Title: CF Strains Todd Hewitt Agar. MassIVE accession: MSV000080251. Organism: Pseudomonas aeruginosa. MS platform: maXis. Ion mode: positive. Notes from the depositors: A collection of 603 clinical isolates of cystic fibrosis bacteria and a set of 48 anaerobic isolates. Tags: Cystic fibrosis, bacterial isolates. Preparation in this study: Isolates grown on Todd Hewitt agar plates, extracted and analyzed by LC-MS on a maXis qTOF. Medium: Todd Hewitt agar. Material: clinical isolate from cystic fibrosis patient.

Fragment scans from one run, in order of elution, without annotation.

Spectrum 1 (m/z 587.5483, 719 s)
MZ: 587.5497; 474.3133; 475.3268; 111.1170; 291.2372; 421.2603; 310.3144; 162.0563; 177.0217; 279.9630; 565.8813; 411.3110; 256.9050; 132.9892; 158.0200; 355.1640; 176.0561; 422.3627; 585.4688; 161.0204; 227.9523; 477.3139; 540.5357; 250.0780; 134.9958; 418.2371; 517.8678; 521.2618
rel. int.: 999; 486; 268; 256; 218; 213; 210; 204; 201; 195; 195; 192; 184; 178; 172; 172; 166; 166; 166; 163; 160; 160; 160; 157; 151; 151; 151; 151

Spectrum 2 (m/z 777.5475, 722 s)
MZ: 777.5525; 775.5333; 665.4413; 285.0871; 774.6187; 287.1092; 717.5396; 680.4804; 644.9922; 336.1786; 508.9260; 325.8169; 336.2588; 680.9109; 175.1354; 204.9170; 243.9787; 302.8167; 455.0383; 221.0758; 487.3373; 774.5282; 317.9172; 157.1139; 200.9495; 447.2899; 716.4465; 507.1427
rel. int.: 999; 393; 239; 215; 184; 176; 160; 149; 147; 138; 136; 134; 134; 134; 132; 132; 132; 132; 132; 130; 130; 130; 125; 123; 123; 123; 123; 121

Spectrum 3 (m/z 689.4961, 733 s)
MZ: 689.4952; 577.3715; 226.9521; 686.4348; 90.9790; 465.2441; 578.3728; 228.9649; 551.5171; 177.1593; 157.1241; 161.0178; 420.8850; 183.9411; 303.7657; 373.4092; 564.8461; 651.7051; 242.2804; 374.9282; 388.0399; 550.5511; 133.0878; 239.0644; 549.4974; 550.4920; 132.0989; 218.9192
rel. int.: 999; 318; 162; 107; 85; 83; 82; 78; 77; 76; 70; 69; 69; 68; 65; 64; 64; 63; 61; 60; 59; 59; 58; 57; 57; 57; 56; 56

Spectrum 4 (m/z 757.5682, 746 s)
MZ: 757.5715; 300.0571; 299.0626; 359.0283; 149.0487; 281.0469; 355.0708; 207.0387; 503.1020; 361.0207; 285.0078; 431.0857; 429.0843; 415.0361; 352.8957; 216.9162; 645.4498; 222.0834; 282.0554; 156.9470; 226.9491; 173.1312; 286.9947; 167.0566; 174.0531; 691.5154; 128.0518; 209.0066
rel. int.: 999; 448; 253; 239; 207; 198; 198; 193; 193; 184; 181; 176; 155; 136; 133; 127; 127; 124; 124; 119; 119; 117; 117; 115; 115; 112; 109; 107

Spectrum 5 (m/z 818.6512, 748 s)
MZ: 818.6564; 226.9539; 216.9191; 707.5375; 759.5218; 815.0371; 478.9968; 298.0485; 295.1521; 613.0028; 816.6027; 287.1908; 815.0809; 158.9687; 412.8692; 430.9232; 427.2883; 594.3839; 517.8593; 815.5406; 148.9820; 435.3266; 465.2267; 661.5231; 162.0160; 496.4829; 663.5330; 227.9826
rel. int.: 999; 457; 249; 205; 185; 175; 168; 159; 152; 150; 150; 145; 145; 138; 136; 134; 129; 129; 127; 127; 125; 125; 122; 120; 115; 115; 115; 113

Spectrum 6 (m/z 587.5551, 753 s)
MZ: 587.5481; 158.9622; 585.5238; 176.0694; 175.0343; 324.8945; 226.9528; 312.0455; 517.4961; 315.1858; 162.0543; 319.0623; 460.3308; 584.3876; 285.0874; 310.3061; 459.3274; 585.4778; 314.8647; 315.9486; 472.4654; 581.2680; 190.0178; 545.4314; 201.9529; 216.9211; 380.9870; 216.0711
rel. int.: 999; 231; 206; 166; 149; 149; 126; 126; 122; 120; 118; 118; 118; 118; 115; 113; 111; 109; 105; 105; 105; 105; 103; 103; 101; 101; 99; 97

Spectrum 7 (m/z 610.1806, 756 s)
MZ: 355.0665; 299.0604; 239.0905; 356.0697; 149.0425; 221.0834; 267.9911; 357.0601; 415.0323; 285.0033; 240.0933; 303.0178; 281.0477; 401.9904; 266.9952; 371.0942; 283.0298; 300.0620; 373.0745; 285.0501; 418.9903; 489.0409; 221.1128; 72.8931; 237.7915; 176.0645; 203.0932; 226.0430
rel. int.: 999; 514; 456; 430; 351; 254; 210; 199; 196; 192; 170; 169; 152; 132; 128; 123; 121; 116; 110; 100; 100; 100; 99; 98; 98; 93; 92; 92

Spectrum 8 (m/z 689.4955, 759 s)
MZ: 689.4959; 577.3737; 158.9638; 686.4298; 579.3840; 134.0205; 128.9556; 292.1947; 488.4840; 176.0689; 241.0689; 385.7836; 323.9504; 685.4305; 282.1893; 292.8135; 465.2395; 616.9360; 216.9239; 283.1853; 687.3489; 268.8102; 373.9818; 559.4210; 264.9229; 284.9679; 499.2769; 604.9566
rel. int.: 999; 235; 144; 130; 117; 111; 103; 103; 99; 97; 97; 96; 94; 94; 91; 91; 90; 88; 85; 85; 85; 84; 84; 84; 79; 79; 79; 79

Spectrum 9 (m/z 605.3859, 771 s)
MZ: 603.4113; 537.3933; 538.3976; 605.3914; 176.0607; 336.9860; 467.2191; 125.0956; 90.9773; 539.3860; 539.4747; 372.9571; 115.0747; 230.1341; 457.3117; 540.3930; 486.3743; 533.3373; 536.0540; 391.2666; 540.7174; 541.3093; 175.1361; 355.0750; 459.7423; 396.8585; 425.1589; 437.2373
rel. int.: 999; 915; 279; 159; 134; 124; 124; 117; 115; 105; 105; 101; 96; 92; 92; 88; 86; 86; 84; 82; 82; 82; 80; 75; 71; 69; 69; 67

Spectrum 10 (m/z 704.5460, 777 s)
MZ: 704.5422; 322.1665; 304.1542; 434.2880; 462.2868; 350.1574; 226.9485; 286.1444; 190.1215; 663.4493; 245.1227; 495.2664; 351.1604; 332.1506; 607.3895; 551.3298; 305.1591; 323.1701; 217.1259; 463.2952; 188.1113; 261.1810; 277.1628; 346.1815; 158.9636; 191.1280; 241.1401; 403.2394
rel. int.: 999; 846; 835; 709; 640; 612; 526; 457; 451; 429; 417; 381; 365; 340; 314; 284; 275; 253; 220; 209; 192; 189; 189; 189; 187; 187; 184; 184

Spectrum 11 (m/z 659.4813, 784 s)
MZ: 495.2655; 551.3277; 439.1999; 607.3932; 552.3263; 496.2746; 591.4988; 362.9612; 551.4445; 608.3934; 439.9211; 439.2708; 487.8380; 493.4568; 203.1339; 593.4960; 516.3890; 174.0322; 495.3752; 158.9643; 513.2902; 257.2554; 389.2702; 484.2704; 494.8842; 117.0855; 442.9910; 501.2195
rel. int.: 999; 841; 601; 579; 123; 104; 78; 73; 63; 60; 59; 56; 56; 55; 54; 54; 52; 50; 50; 48; 48; 48; 48; 48; 48; 46; 46; 46

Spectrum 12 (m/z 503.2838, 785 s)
MZ: 503.2811; 457.2774; 162.0470; 118.9711; 130.1550; 415.2722; 53.0423; 460.4623; 252.8840; 338.1653; 241.1156; 399.2453; 254.0456; 442.4608; 485.3833; 501.3800; 195.9986; 459.2883; 162.9942; 298.0245; 371.1620; 317.1705; 500.1752; 353.2451; 414.1467; 446.2448; 458.2867; 388.8515
rel. int.: 999; 345; 275; 183; 166; 157; 154; 150; 147; 142; 133; 133; 123; 123; 123; 118; 104; 104; 97; 97; 97; 89; 84; 80; 77; 75; 63; 55

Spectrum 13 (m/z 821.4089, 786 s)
MZ: 685.4362; 686.4396; 818.6475; 156.1386; 226.9508; 687.4438; 418.2584; 300.8586; 215.1383; 226.9747; 819.6528; 537.3897; 303.9699; 158.9584; 685.2498; 157.0817; 218.0669; 609.3698; 706.5829; 157.1465; 352.1244; 541.6129; 584.3542; 235.1698; 276.9308; 685.5766; 749.4732; 355.3211
rel. int.: 999; 372; 236; 195; 176; 163; 106; 81; 79; 76; 75; 72; 68; 66; 66; 64; 64; 63; 63; 61; 61; 61; 61; 59; 59; 59; 58; 56

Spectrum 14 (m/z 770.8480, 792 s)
MZ: 226.9494; 430.9100; 362.9232; 158.9608; 498.8979; 294.9330; 90.9788; 111.0932; 206.9000; 133.0870; 298.9634; 566.9708; 83.0983; 768.3791; 768.4893; 380.4234; 164.9225; 141.0718; 227.9529; 49.9538; 107.9643; 110.0689; 150.9308; 317.0903; 108.0786; 343.1528; 379.7413; 226.9897
rel. int.: 999; 319; 308; 239; 165; 119; 100; 98; 93; 70; 69; 69; 68; 65; 64; 62; 61; 60; 60; 59; 59; 59; 59; 59; 57; 57; 57; 55

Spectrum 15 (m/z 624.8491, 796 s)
MZ: 226.9514; 158.9614; 216.9207; 218.9187; 208.9467; 420.8731; 284.8238; 90.9774; 200.9612; 410.8478; 119.8509; 143.1035; 289.0094; 227.9494; 283.2625; 415.8392; 227.7994; 284.9153; 442.9290; 294.8651; 352.9199; 422.8698; 135.0698; 187.1011; 252.8681; 355.0668; 362.8292; 277.9378
rel. int.: 999; 397; 371; 259; 190; 171; 150; 147; 147; 138; 136; 133; 131; 128; 128; 126; 124; 121; 117; 114; 114; 112; 105; 100; 95; 93; 93; 90
